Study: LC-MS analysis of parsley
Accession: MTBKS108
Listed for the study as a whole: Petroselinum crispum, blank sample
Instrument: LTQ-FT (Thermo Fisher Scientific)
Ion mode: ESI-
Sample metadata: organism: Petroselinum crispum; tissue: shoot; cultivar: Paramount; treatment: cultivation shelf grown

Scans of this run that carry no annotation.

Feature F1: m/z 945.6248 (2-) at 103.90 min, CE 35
(429.0673 102)
(545.2766 365)
(615.2993 290)
(701.9483 646)
(719.6517 239)
(731.8484 119)
(766.2677 285)
(813.6352 278)
(881.0165 10000)
(885.0032 165)
(885.6432 316)
(886.8422 621)
(901.2089 367)
(926.2653 908)
(927.6620 600)
(928.6857 174)

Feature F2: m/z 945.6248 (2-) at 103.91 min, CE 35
(333.6706 469)
(343.2936 974)
(397.3752 718)
(564.7273 860)
(606.3381 1825)
(619.3575 775)
(634.5322 609)
(840.8484 1731)
(844.7807 354)
(858.0065 428)
(859.9194 766)
(863.4775 792)
(866.1835 1205)
(880.9399 740)
(882.0289 10000)
(884.1855 446)
(886.0933 690)
(887.5984 800)
(903.4214 594)
(928.0305 4189)
(928.7459 1339)
(929.3998 760)

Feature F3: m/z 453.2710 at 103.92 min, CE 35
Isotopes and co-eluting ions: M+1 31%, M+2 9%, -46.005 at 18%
(407.3616 10000)
(435.0692 478)

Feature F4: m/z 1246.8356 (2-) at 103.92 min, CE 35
(518.2179 9946)
(540.7635 5747)
(541.4780 2805)
(758.4275 6777)
(1122.0446 2489)
(1228.8462 10000)

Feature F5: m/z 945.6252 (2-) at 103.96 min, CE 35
(309.3361 190)
(379.4163 445)
(399.2078 140)
(604.8177 119)
(629.4341 267)
(633.6472 523)
(809.5667 324)
(820.5242 219)
(839.7309 159)
(843.3218 324)
(861.0286 107)
(875.7555 107)
(880.9844 10000)
(883.8546 425)
(891.8513 308)
(900.6873 824)
(906.8035 151)
(909.5610 164)
(913.6877 447)
(927.8030 1654)
(928.5149 197)

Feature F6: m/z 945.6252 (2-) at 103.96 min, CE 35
(277.3924 538)
(323.3123 479)
(347.4625 229)
(363.2885 713)
(532.3185 233)
(603.3773 399)
(629.1541 508)
(637.7399 439)
(654.7297 1694)
(658.3653 368)
(690.5596 1416)
(817.8406 231)
(846.5937 298)
(881.3503 1154)
(882.1862 10000)
(899.9346 2957)
(901.9020 3530)
(904.5414 625)
(908.4241 679)
(927.7193 3823)
(928.5593 2000)
(929.4637 679)

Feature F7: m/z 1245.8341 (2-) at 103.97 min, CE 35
(540.4688 2496)
(579.6795 10000)
(874.8762 4668)
(981.0864 6108)
(995.3962 9614)
(1140.6665 1462)
(1224.6155 3379)
(1227.5568 3533)

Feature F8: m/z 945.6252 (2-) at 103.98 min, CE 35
(279.3114 4438)
(322.9040 1115)
(387.3054 2559)
(504.5513 1765)
(589.5609 1304)
(623.4388 1562)
(648.0317 2427)
(676.4666 6035)
(744.6509 1404)
(762.8362 632)
(788.3966 1422)
(842.4448 1660)
(853.7014 3054)
(856.6525 1886)
(882.9692 1808)
(887.0076 1357)
(901.2020 634)
(901.8456 1047)
(908.7758 6133)
(928.3652 941)
(928.9691 3748)
(929.6105 10000)

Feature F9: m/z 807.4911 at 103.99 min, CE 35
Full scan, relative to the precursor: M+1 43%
(247.2531 280)
(253.0901 298)
(265.2885 1819)
(271.1978 405)
(277.2442 8125)
(301.2030 457)
(475.2187 270)
(476.1334 264)
(483.0570 2118)
(495.2163 283)
(501.1917 623)
(513.0994 4568)
(525.6788 420)
(688.9478 307)
(701.8461 224)
(723.4043 241)
(744.1262 523)
(755.8270 307)
(760.5056 10000)
(761.4699 5557)
(788.6238 661)
(789.7442 1588)

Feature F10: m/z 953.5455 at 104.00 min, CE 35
(387.3417 2355)
(451.4768 5981)
(510.2798 7510)
(622.1406 2542)
(633.3830 3027)
(680.0579 2496)
(698.4724 4895)
(731.7243 2256)
(781.5501 3176)
(807.7355 2257)
(841.1674 2457)
(849.6461 2085)
(880.5205 5103)
(892.9546 3560)
(907.5080 10000)
(909.8481 5415)
(911.8001 4395)
(916.4628 4294)
(917.7607 3218)
(920.7994 4036)
(935.5872 3469)
(936.7128 7710)

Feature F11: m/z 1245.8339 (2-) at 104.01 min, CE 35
(826.9156 3069)
(920.9669 4363)
(1098.7805 1096)
(1165.4309 10000)
(1226.8474 2834)

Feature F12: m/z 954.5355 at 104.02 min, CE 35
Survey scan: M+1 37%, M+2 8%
(446.2915 1488)
(603.7720 2354)
(608.5436 1997)
(641.3822 1704)
(690.0728 3623)
(699.6290 2419)
(700.2488 5205)
(703.0628 1103)
(736.7913 3403)
(780.4271 2852)
(781.7171 2705)
(786.2632 4871)
(806.4916 1450)
(880.9128 2010)
(894.4431 1293)
(896.8880 6333)
(907.3799 6943)
(910.0214 4216)
(910.9471 6089)
(935.4650 4429)
(936.0869 2294)
(936.9151 10000)

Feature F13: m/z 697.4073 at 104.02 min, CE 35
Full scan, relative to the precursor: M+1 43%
(256.1340 195)
(271.0904 375)
(281.2895 200)
(282.2048 231)
(283.0987 324)
(297.1211 919)
(299.2393 847)
(309.1335 1022)
(311.1509 3140)
(325.2517 414)
(331.1670 685)
(341.1937 282)
(343.1865 517)
(353.2107 569)
(385.2728 1017)
(621.5805 2162)
(637.4974 2144)
(638.5607 670)
(647.5989 1035)
(653.5422 228)
(665.4895 10000)
(679.5598 377)

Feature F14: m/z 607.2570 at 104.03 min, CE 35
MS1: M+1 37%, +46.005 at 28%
(417.2726 125)
(442.6976 106)
(459.4214 103)
(475.2188 207)
(487.3696 3728)
(503.2324 308)
(504.4188 269)
(519.4207 1638)
(531.3786 5874)
(534.3477 511)
(535.4196 184)
(545.4512 227)
(547.3824 123)
(549.4080 440)
(553.2562 205)
(561.3745 163)
(563.3156 3342)
(564.8233 151)
(575.2839 10000)
(588.5453 147)
(589.3622 422)
(589.9822 185)

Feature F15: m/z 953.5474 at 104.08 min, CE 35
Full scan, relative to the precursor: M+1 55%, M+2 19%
(336.0544 716)
(510.4225 1722)
(611.5164 516)
(615.2586 541)
(621.5557 607)
(648.3671 1094)
(699.6520 1058)
(700.5436 3281)
(713.5980 536)
(759.6422 1284)
(807.1762 567)
(817.8492 970)
(903.8383 849)
(907.2973 10000)
(909.5460 790)
(917.1251 2091)
(921.6270 1154)
(933.2473 2915)
(935.0139 1543)
(935.9270 1098)
(937.9736 2161)
(938.7610 1541)

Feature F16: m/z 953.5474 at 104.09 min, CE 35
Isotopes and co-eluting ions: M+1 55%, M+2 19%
(569.2105 1516)
(642.4402 3601)
(683.6309 1301)
(695.8557 3601)
(699.9882 2678)
(717.8767 1823)
(753.4370 8291)
(783.0311 2255)
(803.8292 2053)
(818.1645 4443)
(849.0895 1256)
(866.8051 2166)
(880.7197 3223)
(899.6700 1242)
(907.4059 2054)
(910.5516 3755)
(916.0450 1022)
(919.0761 6274)
(923.7463 1678)
(935.7146 2520)
(938.0770 10000)
(939.1810 3293)

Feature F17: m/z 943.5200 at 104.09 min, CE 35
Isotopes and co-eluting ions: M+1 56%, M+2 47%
(277.2831 2695)
(287.0478 319)
(323.1428 278)
(348.7731 255)
(379.2078 5400)
(397.2700 9727)
(415.2852 3013)
(629.2708 5938)
(647.2813 4492)
(651.6375 198)
(657.1642 6201)
(675.1326 4426)
(719.2781 230)
(742.2063 240)
(810.1077 408)
(815.7542 169)
(861.5367 660)
(907.2446 10000)
(907.8474 369)
(924.3759 2634)
(925.4858 2045)
(926.2744 331)

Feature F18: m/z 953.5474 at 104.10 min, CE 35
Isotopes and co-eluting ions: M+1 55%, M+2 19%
(411.2860 893)
(499.0506 1477)
(520.4571 1832)
(642.5651 2773)
(644.8015 1109)
(653.7094 1519)
(699.8203 1532)
(701.1108 2476)
(713.4416 904)
(804.1382 596)
(840.0096 1942)
(871.8350 956)
(909.8207 652)
(911.5037 2922)
(912.2531 10000)
(913.6589 1412)
(923.5451 1726)
(936.6997 6128)
(937.5657 9443)
(939.0240 5767)

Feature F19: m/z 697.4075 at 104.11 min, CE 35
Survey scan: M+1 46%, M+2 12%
(227.1173 245)
(271.1876 865)
(281.1220 299)
(282.2338 366)
(283.1622 484)
(297.0835 1004)
(299.1581 741)
(309.1437 1400)
(311.0753 2900)
(315.3249 231)
(325.1513 270)
(331.2597 972)
(341.1387 509)
(353.2370 403)
(385.2330 1202)
(621.5067 2194)
(625.4853 675)
(637.4568 2791)
(638.6262 463)
(647.4340 1063)
(665.4313 10000)
(679.5729 376)

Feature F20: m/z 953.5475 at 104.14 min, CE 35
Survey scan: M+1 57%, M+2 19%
(444.7189 260)
(495.3922 398)
(522.3753 569)
(565.0789 829)
(629.3623 355)
(657.1212 417)
(663.2118 710)
(675.1114 1180)
(697.1140 217)
(718.8008 1094)
(753.2808 943)
(773.4916 241)
(792.7976 419)
(858.1034 692)
(877.8016 1450)
(907.2202 10000)
(908.2647 2222)
(909.2281 711)
(910.0496 294)
(913.4243 1155)
(934.9440 3230)
(935.5612 1820)

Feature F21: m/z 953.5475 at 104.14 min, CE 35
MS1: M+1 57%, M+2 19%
(420.3918 1125)
(537.4291 1207)
(624.9575 795)
(703.8039 1487)
(739.5203 1324)
(765.7062 828)
(813.7971 2474)
(830.8826 2314)
(833.0446 1197)
(865.7213 795)
(906.9861 1259)
(907.9453 10000)
(908.6270 4666)
(910.8884 2725)
(926.2634 4219)
(936.4120 3113)
(937.7685 6436)
(939.1902 2495)

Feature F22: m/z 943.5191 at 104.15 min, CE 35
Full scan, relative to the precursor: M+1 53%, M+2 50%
(277.2538 3613)
(287.0425 493)
(305.1670 377)
(323.2138 303)
(379.0939 5010)
(397.2739 10000)
(415.2592 3381)
(485.4796 204)
(487.4257 191)
(629.2230 4700)
(647.2308 3823)
(657.1884 7290)
(675.2546 5415)
(684.3716 260)
(688.5421 179)
(879.4955 181)
(898.0903 166)
(907.2845 7480)
(908.0026 443)
(924.5280 1588)
(925.6636 933)
(926.7064 268)

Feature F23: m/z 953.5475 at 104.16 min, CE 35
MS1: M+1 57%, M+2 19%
(420.0467 1436)
(583.3240 3232)
(628.3593 1265)
(632.0669 1923)
(641.4724 1517)
(646.9178 8267)
(648.3384 1204)
(700.4965 7490)
(701.3088 7451)
(702.5152 6987)
(771.7220 4824)
(776.6190 886)
(807.3221 2764)
(818.6058 3408)
(836.7465 1843)
(908.3577 10000)
(912.1516 5176)
(919.9276 1934)
(923.6622 5366)
(938.0957 6978)
(938.9190 6621)

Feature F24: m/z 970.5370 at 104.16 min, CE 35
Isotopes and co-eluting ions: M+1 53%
(293.2908 1150)
(430.0164 1660)
(503.3947 601)
(637.1985 512)
(662.6666 797)
(717.5803 1332)
(726.8550 739)
(761.9420 512)
(770.9415 737)
(809.8274 1433)
(823.7781 790)
(837.6712 901)
(843.5355 905)
(851.7997 1571)
(853.5303 704)
(884.9046 1003)
(923.7797 2312)
(925.0883 598)
(926.8935 1736)
(933.6628 1770)
(949.8201 720)
(951.6539 10000)

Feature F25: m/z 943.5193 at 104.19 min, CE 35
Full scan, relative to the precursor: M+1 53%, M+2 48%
(277.3430 2798)
(300.9326 359)
(305.1748 772)
(343.0320 166)
(361.3828 200)
(379.1635 4548)
(397.1902 10000)
(415.2722 2546)
(613.5294 150)
(629.2778 5034)
(647.1870 2029)
(657.1824 5688)
(675.1644 5337)
(772.4340 323)
(837.9734 142)
(857.6533 150)
(859.2980 176)
(898.4012 150)
(906.5618 723)
(907.3674 7383)
(924.6057 2169)
(925.6561 2379)

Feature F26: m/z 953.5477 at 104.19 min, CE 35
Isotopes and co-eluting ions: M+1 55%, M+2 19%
(521.0009 313)
(661.6296 2316)
(691.1168 760)
(693.1702 2830)
(699.8621 3726)
(700.6584 2324)
(755.8754 2659)
(792.6573 1315)
(803.6370 1823)
(831.2585 959)
(879.9229 2194)
(894.5280 2200)
(908.5559 540)
(909.3936 1080)
(911.8458 427)
(920.6905 2061)
(922.1002 1418)
(936.6461 1293)
(939.2025 10000)

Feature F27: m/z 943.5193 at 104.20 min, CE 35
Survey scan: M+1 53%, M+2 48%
(277.2517 2842)
(287.2098 328)
(305.2794 572)
(361.1779 291)
(379.2488 7202)
(380.0997 669)
(397.2322 10000)
(398.4160 591)
(415.3071 2681)
(629.2445 4980)
(630.3039 807)
(647.2625 3247)
(648.2101 527)
(657.1987 6978)
(658.2350 1378)
(675.2690 4121)
(676.2979 1124)
(907.2260 9224)
(908.3350 2773)
(915.2066 339)
(925.5746 2468)
(926.6057 745)

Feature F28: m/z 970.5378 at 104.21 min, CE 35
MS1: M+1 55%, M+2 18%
(355.0130 5977)
(483.1948 3049)
(519.4106 2120)
(525.1462 5376)
(553.9042 1946)
(561.2252 1520)
(662.5795 2073)
(704.9695 1708)
(787.7057 10000)
(797.1748 3438)
(803.5986 1945)
(853.9748 2238)
(861.3253 2362)
(867.1376 4421)
(907.6670 4658)
(909.6528 6035)
(923.7686 7871)
(924.6230 5845)
(925.4647 2278)
(926.4807 2344)
(951.8274 7710)
(953.8388 3191)

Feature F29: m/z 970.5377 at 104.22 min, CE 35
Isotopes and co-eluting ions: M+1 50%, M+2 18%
(391.6978 1213)
(515.6761 1487)
(626.3856 507)
(657.3974 1105)
(663.3726 484)
(669.1949 428)
(675.4963 930)
(689.4451 1606)
(714.8179 1105)
(871.3926 2240)
(878.8962 709)
(890.1241 1211)
(907.2922 872)
(909.2571 824)
(911.3278 1082)
(923.5957 1975)
(924.5950 10000)
(926.0989 1382)
(931.6339 1997)
(951.9883 2549)
(952.7538 4321)
(954.0394 1465)

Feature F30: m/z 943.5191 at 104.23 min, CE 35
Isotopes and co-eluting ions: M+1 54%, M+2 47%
(277.2389 2435)
(278.3214 320)
(287.1998 450)
(361.0431 584)
(379.2136 6689)
(380.3552 409)
(397.2706 10000)
(398.2348 822)
(415.2281 1906)
(565.3671 492)
(629.1218 4314)
(630.3564 1002)
(647.3282 2517)
(648.3124 375)
(657.1384 5483)
(658.2664 645)
(675.2315 4043)
(676.1579 1118)
(907.2759 4512)
(908.2991 1594)
(925.4870 789)
(926.5775 394)

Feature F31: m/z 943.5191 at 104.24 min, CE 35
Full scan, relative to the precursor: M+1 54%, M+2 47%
(277.3437 4099)
(379.2016 9072)
(380.2482 2174)
(397.2532 10000)
(398.3121 3569)
(415.2745 2195)
(629.1348 3459)
(630.2204 4182)
(647.1642 1582)
(648.2903 1116)
(649.0720 868)
(657.2475 3105)
(658.0500 6543)
(675.3116 3767)
(676.1871 2283)
(677.3605 1598)
(881.0748 9912)
(907.5124 3674)
(908.2294 4338)
(909.2568 3264)
(926.8924 2264)
(927.6940 728)

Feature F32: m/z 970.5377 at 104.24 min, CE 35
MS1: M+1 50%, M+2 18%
(546.4093 1057)
(563.9601 1450)
(570.8028 410)
(584.4934 1660)
(586.3224 1184)
(640.5828 1765)
(646.8911 895)
(659.4310 642)
(711.1033 1422)
(777.8145 822)
(833.6032 2163)
(837.6968 1216)
(873.5889 1411)
(879.5822 1753)
(895.6905 616)
(924.4030 2264)
(925.4063 2098)
(926.1917 1603)
(952.8896 8970)
(954.0371 10000)

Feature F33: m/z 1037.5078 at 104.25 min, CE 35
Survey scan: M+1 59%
(699.7532 1575)
(856.7932 5952)
(1019.6023 10000)

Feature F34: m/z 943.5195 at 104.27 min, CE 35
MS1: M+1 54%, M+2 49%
(268.9914 224)
(277.3250 3389)
(301.0980 344)
(305.0018 333)
(379.2109 6206)
(380.2218 386)
(397.2402 10000)
(398.3552 948)
(415.1638 698)
(416.2751 269)
(629.1491 4163)
(630.2005 643)
(647.2509 2489)
(657.1115 4089)
(658.2101 862)
(675.2346 2556)
(676.3953 564)
(907.1988 3630)
(908.2253 1182)
(915.6729 406)
(925.5291 1815)
(926.7024 528)

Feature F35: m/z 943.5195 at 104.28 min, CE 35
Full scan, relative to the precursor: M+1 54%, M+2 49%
(277.3383 3965)
(287.0715 807)
(379.1923 10000)
(380.1694 2734)
(397.1424 9482)
(398.1250 2935)
(399.2420 960)
(415.2984 2603)
(629.2650 2275)
(630.2165 2223)
(647.1833 2510)
(648.1169 2117)
(649.3267 1342)
(657.1771 4468)
(658.2348 3450)
(675.1147 1526)
(676.2573 2494)
(881.0002 9893)
(907.0652 2051)
(908.1693 6104)
(926.6210 2316)
(927.3843 1111)

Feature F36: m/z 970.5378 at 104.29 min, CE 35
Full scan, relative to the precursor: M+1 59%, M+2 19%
(456.6887 2908)
(512.9066 2390)
(626.6242 5049)
(632.7869 2235)
(671.6618 2008)
(700.6834 1702)
(740.3354 5093)
(831.3222 1473)
(856.7067 2603)
(886.9752 1615)
(906.8523 5391)
(908.1857 1776)
(910.4054 5361)
(923.6873 6011)
(924.6783 9761)
(926.0120 1548)
(926.6813 2854)
(941.0359 3826)
(942.2705 2240)
(952.2993 4424)
(952.9367 4460)
(954.0044 10000)

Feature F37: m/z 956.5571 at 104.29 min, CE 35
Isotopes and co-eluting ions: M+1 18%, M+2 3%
(327.4059 3770)
(446.1407 10000)
(563.8313 1610)
(704.3494 8203)
(711.3914 3765)
(793.3250 6655)
(799.0101 6812)
(883.8094 2571)
(895.7040 7632)
(912.6238 5415)
(918.4561 4231)
(938.4311 6270)
(939.8818 2576)

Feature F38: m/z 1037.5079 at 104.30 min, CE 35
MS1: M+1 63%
(468.5332 6646)
(745.6880 10000)
(1021.4883 6411)

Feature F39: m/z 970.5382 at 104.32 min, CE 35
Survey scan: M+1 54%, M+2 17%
(322.9805 1890)
(551.5790 1000)
(658.9570 5376)
(696.6461 1409)
(707.4894 8853)
(715.7312 2100)
(789.4398 703)
(829.8720 8657)
(840.9247 753)
(879.3124 1793)
(886.0796 1104)
(896.8647 1255)
(913.1315 3855)
(925.6310 4348)
(928.0466 1743)
(934.7961 1035)
(950.8196 4373)
(952.7303 10000)
(953.5035 5962)

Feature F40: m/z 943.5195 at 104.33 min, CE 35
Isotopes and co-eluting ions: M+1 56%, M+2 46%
(277.2545 3518)
(278.3197 1373)
(379.2031 6118)
(380.3239 2227)
(397.1650 10000)
(398.2820 3176)
(415.2122 3442)
(629.1694 3027)
(630.4340 4617)
(647.1085 1119)
(648.4474 885)
(657.1540 4253)
(658.2772 2944)
(659.3470 1011)
(675.3740 1148)
(676.3967 3425)
(881.1535 9268)
(898.8035 810)
(907.3394 3594)
(908.2977 6094)
(926.8104 1803)
(927.6970 981)

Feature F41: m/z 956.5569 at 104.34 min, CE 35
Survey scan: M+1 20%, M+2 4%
(427.1180 2334)
(479.0883 4138)
(502.5519 862)
(626.4175 6001)
(628.7053 2903)
(646.2675 1556)
(659.6691 3418)
(700.3739 2686)
(732.4543 722)
(795.5261 4463)
(884.6688 1627)
(891.2379 5874)
(893.6787 10000)
(909.2025 4812)
(912.8953 1991)
(921.7212 4312)
(938.7537 7441)
(940.7195 3533)

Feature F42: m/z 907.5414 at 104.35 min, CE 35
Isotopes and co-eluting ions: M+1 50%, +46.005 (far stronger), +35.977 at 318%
(277.1780 2905)
(300.9633 783)
(379.0923 6548)
(397.2457 2939)
(461.5151 558)
(495.0239 622)
(585.4316 978)
(609.4584 935)
(629.2476 10000)
(647.2710 2944)
(657.2586 9097)
(674.9980 596)
(675.6112 1171)
(759.3653 977)
(760.9954 548)
(860.7855 955)
(861.5536 3328)
(863.0045 736)
(888.5874 884)
(889.6661 1224)
(890.7605 718)
(892.4571 1426)

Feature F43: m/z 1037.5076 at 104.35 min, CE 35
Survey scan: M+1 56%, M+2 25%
(476.4022 1954)
(648.2201 10000)
(709.5033 4426)
(879.1429 2458)
(880.6033 1678)
(949.0204 1597)
(975.6766 5669)
(994.0000 3335)
(1001.2798 1190)
(1007.6820 3208)
(1018.3036 3486)
(1019.4827 2891)

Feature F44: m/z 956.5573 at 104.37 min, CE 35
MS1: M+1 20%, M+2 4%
(626.4155 5210)
(653.6904 1180)
(701.7382 10000)
(731.2917 1490)
(811.7614 2771)
(840.9104 7236)
(854.4615 2214)
(910.3568 4758)
(913.0383 4900)
(936.3466 2233)
(938.7327 1790)
(939.3746 2361)

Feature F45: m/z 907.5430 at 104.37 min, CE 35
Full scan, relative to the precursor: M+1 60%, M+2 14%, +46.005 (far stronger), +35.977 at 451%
(277.1735 3271)
(379.2804 7935)
(397.1006 3833)
(415.2977 542)
(463.2135 588)
(526.6372 530)
(547.2135 1318)
(594.0146 514)
(629.1970 8115)
(641.3572 618)
(647.2003 1392)
(657.0910 10000)
(664.4595 1643)
(675.1600 3398)
(762.7301 574)
(820.0756 491)
(848.0674 588)
(860.7176 646)
(861.5910 948)
(870.9559 807)
(888.9767 516)
(889.6269 667)

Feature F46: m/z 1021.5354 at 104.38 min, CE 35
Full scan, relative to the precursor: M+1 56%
(559.5308 2325)
(579.6782 1575)
(633.0886 1770)
(890.9751 3616)
(909.8330 7490)
(977.4518 938)
(978.6755 4475)
(1001.3666 845)
(1003.1829 10000)
(1013.9764 1942)

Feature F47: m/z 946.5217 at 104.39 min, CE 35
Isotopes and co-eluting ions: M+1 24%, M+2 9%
(304.9839 1403)
(323.1997 1810)
(379.1265 6226)
(380.1662 2505)
(397.1973 10000)
(398.2783 6191)
(399.2413 1370)
(415.2069 2266)
(629.2950 2356)
(630.3063 3948)
(631.1208 2192)
(647.5212 2330)
(648.2672 1428)
(657.2581 4998)
(658.0993 1427)
(659.6074 1278)
(675.3539 2324)
(715.9713 1372)
(882.1580 3560)
(907.2049 2397)
(908.0390 2175)
(928.7410 1272)

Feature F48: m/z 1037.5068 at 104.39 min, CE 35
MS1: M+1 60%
(672.1036 10000)
(998.0533 7241)

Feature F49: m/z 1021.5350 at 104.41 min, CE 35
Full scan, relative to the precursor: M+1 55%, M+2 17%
(579.4243 7339)
(647.6943 4326)
(673.9476 6157)
(721.5190 6152)
(761.7723 4478)
(875.5841 2332)
(948.8434 3845)
(959.5547 4639)
(989.6482 7388)
(1002.7228 10000)

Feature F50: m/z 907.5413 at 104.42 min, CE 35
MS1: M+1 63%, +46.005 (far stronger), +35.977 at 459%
(277.1495 4329)
(301.2676 551)
(302.8123 740)
(379.1276 5957)
(397.3107 3931)
(519.4481 897)
(521.3999 686)
(536.9653 737)
(539.6003 806)
(565.5556 1066)
(629.0397 4617)
(647.3139 2004)
(657.0839 10000)
(675.2744 2145)
(781.4459 505)
(818.9699 829)
(835.3710 605)
(849.1816 650)
(853.2414 506)
(860.6934 3074)
(861.8165 427)
(863.7468 1412)

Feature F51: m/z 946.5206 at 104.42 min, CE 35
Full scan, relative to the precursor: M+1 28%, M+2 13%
(277.2451 4519)
(301.3097 1005)
(305.3424 1774)
(361.1964 776)
(379.0837 5127)
(380.2186 1624)
(397.2349 10000)
(398.1982 1527)
(399.3724 1263)
(551.5104 715)
(628.8923 726)
(629.5466 1311)
(630.6677 1965)
(648.3975 3792)
(657.2998 2827)
(658.3297 2257)
(675.3039 1649)
(790.7474 1101)
(881.8492 3289)
(907.3721 4741)
(908.3076 3030)
(909.2487 862)

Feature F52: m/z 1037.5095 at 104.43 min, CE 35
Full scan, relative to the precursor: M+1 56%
(368.1274 2507)
(745.4485 1019)
(896.1840 5049)
(918.6158 10000)
(973.2018 2507)
(976.4543 3940)
(1019.2335 1821)
(1020.2825 8130)
(1020.9764 5757)
(1024.2236 1261)

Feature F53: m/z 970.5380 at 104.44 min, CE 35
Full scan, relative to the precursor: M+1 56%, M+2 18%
(641.1525 2930)
(682.4620 3721)
(739.8437 5410)
(759.4055 4292)
(838.3375 1405)
(844.9431 4712)
(848.5950 2358)
(880.6546 1938)
(883.9557 2365)
(886.4453 3330)
(912.5868 9243)
(926.7064 2683)
(928.0374 6191)
(929.1153 9106)
(936.5025 3318)
(953.2271 2795)
(954.6926 10000)

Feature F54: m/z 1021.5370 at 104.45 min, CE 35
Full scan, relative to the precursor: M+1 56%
(367.1344 3770)
(438.2692 2242)
(579.3109 4939)
(811.2904 5269)
(857.8381 4890)
(977.6937 6558)
(994.7188 7090)
(1005.9921 10000)
(1019.9478 6694)

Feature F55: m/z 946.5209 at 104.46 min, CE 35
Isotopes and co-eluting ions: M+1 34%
(277.3230 5103)
(287.1629 3281)
(379.2954 10000)
(380.2505 4836)
(397.1898 9624)
(398.3527 4534)
(415.1685 2881)
(416.2668 2012)
(629.2215 2458)
(630.2293 2202)
(647.5063 3176)
(657.1859 5977)
(658.2521 3872)
(659.1921 2449)
(675.2410 2318)
(676.0853 1543)
(882.1165 2542)
(887.2433 1469)
(907.2498 4939)
(908.4226 2710)
(909.4182 2971)
(928.4598 1547)

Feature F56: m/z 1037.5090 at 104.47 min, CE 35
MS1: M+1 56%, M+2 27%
(561.3965 3013)
(579.6437 1451)
(658.1142 3865)
(706.6837 2749)
(800.5524 7734)
(829.5944 1779)
(842.6288 1533)
(995.5110 1521)
(1010.1504 3435)
(1019.7876 10000)
(1020.6313 5298)

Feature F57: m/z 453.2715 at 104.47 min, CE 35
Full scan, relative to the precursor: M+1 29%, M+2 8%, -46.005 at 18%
(407.3315 10000)
(435.2231 325)

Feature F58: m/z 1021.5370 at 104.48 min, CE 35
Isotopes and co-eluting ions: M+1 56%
(579.6251 8130)
(637.4921 1057)
(747.6815 1893)
(779.1050 1132)
(986.1428 10000)
(989.9297 1864)
(1004.0773 9238)

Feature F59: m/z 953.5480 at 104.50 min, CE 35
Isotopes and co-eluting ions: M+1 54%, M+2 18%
(379.1499 362)
(394.6702 265)
(605.7204 228)
(628.9007 659)
(648.7418 142)
(657.3754 859)
(675.0447 629)
(691.0026 215)
(697.2563 106)
(739.2894 115)
(748.3179 380)
(765.6561 113)
(873.3962 204)
(895.8560 129)
(898.9957 339)
(907.3026 10000)
(909.3659 154)
(910.5190 351)
(935.2539 572)
(937.9060 575)

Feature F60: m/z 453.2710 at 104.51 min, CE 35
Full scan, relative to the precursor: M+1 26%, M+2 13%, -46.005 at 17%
(407.3771 10000)
(435.2497 273)

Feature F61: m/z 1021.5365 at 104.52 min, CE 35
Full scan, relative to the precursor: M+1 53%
(589.1727 3745)
(830.1133 6348)
(918.6956 1688)
(937.8180 4731)
(946.7012 3691)
(963.8628 3694)
(977.6580 10000)

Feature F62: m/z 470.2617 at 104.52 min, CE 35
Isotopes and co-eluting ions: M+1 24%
(173.1097 122)
(201.2270 103)
(222.9825 140)
(295.1526 218)
(313.9870 135)
(329.1075 108)
(350.1616 176)
(407.3254 825)
(416.0860 107)
(423.4367 560)
(426.3856 10000)
(435.4112 414)
(436.7547 368)
(441.9892 409)
(451.4631 4316)
(452.3000 2693)
(453.4314 184)

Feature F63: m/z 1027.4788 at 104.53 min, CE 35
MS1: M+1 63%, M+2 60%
(343.3352 1772)
(585.5861 7466)
(759.4097 6978)
(760.3678 1661)
(770.7410 4395)
(862.7034 1912)
(896.3567 7705)
(920.0541 10000)
(946.6047 3184)
(963.7056 2418)
(968.5845 4185)
(983.0409 9224)
(983.7310 3950)
(1008.8651 2294)
(1012.2283 3198)
